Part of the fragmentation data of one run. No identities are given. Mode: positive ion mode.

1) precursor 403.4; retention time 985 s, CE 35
209.0: 37, 251.1: 10,
298.3: 49, 299.3: 92,
300.3: 37, 301.2: 26,
303.3: 20, 317.2: 14,
329.2: 20, 334.4: 12,
335.2: 30, 342.5: 18,
343.3: 31, 344.4: 11,
345.3: 15, 357.4: 18,
358.4: 13, 371.1: 87,
372.4: 12, 384.1: 11,
385.3: 100, 386.3: 25

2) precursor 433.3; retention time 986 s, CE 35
178.9: 5, 365.3: 7,
373.3: 5, 401.3: 100

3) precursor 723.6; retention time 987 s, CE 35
353.3: 8, 354.4: 9,
471.6: 6, 472.6: 4,
521.7: 5, 587.0: 9,
625.6: 6, 654.8: 6,
655.9: 4, 680.8: 5,
690.8: 5, 691.8: 5,
705.2: 28, 705.9: 100,
706.8: 35

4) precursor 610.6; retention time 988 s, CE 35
282.4: 26, 295.1: 10,
355.1: 6, 550.7: 11,
578.7: 13, 591.6: 20,
592.7: 100

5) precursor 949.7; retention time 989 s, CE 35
351.3: 8, 599.7: 8,
621.6: 51, 622.6: 15,
645.6: 57, 646.6: 16,
647.6: 7, 669.6: 100,
670.6: 31

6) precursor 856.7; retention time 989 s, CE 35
551.6: 17, 552.6: 4,
573.6: 37, 574.6: 10,
577.6: 33, 578.7: 13,
599.6: 100, 600.6: 37,
601.7: 4

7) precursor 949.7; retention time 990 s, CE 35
351.3: 6, 599.6: 9,
621.6: 47, 622.6: 14,
645.6: 61, 646.6: 16,
647.6: 8, 669.6: 100,
670.6: 31

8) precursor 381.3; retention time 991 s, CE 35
237.0: 11, 245.0: 15,
249.2: 12, 265.2: 9,
279.2: 11, 291.2: 11,
293.3: 11, 307.3: 13,
311.3: 9, 313.0: 51,
320.3: 9, 321.3: 41,
334.4: 13, 335.3: 19,
338.4: 17, 339.3: 36,
345.3: 20, 348.3: 17,
349.3: 47, 362.4: 33,
363.4: 100, 364.4: 9

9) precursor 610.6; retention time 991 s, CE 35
282.3: 33, 295.1: 10,
355.1: 7, 550.6: 10,
578.7: 15, 591.8: 29,
592.7: 100

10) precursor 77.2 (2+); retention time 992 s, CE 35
58.7: 43, 62.9: 100

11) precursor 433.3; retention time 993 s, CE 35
179.0: 4, 365.5: 4,
373.3: 5, 401.3: 100,
415.4: 4

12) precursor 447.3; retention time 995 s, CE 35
179.1: 8, 227.0: 11,
311.0: 14, 319.4: 7,
321.1: 20, 347.3: 8,
372.2: 7, 375.4: 12,
378.3: 11, 379.2: 39,
387.4: 25, 389.3: 13,
401.4: 8, 403.5: 7,
405.5: 14, 411.1: 8,
414.7: 7, 415.4: 100,
428.6: 16, 429.3: 38,
430.1: 25, 431.2: 11

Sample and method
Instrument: Thermo LTQ XL
Sample: run type: pooled QC; chromatography: Reversed phase; Agilent Pursuit 5 C18 (150 x 2.1mm, 5um); material: Blood (plasma)
Title: Development of Novel Pancreatic Cancer Diagnostic Biomarkers via Lipidomic Profiling - Untargeted metabolomics in mice plasma
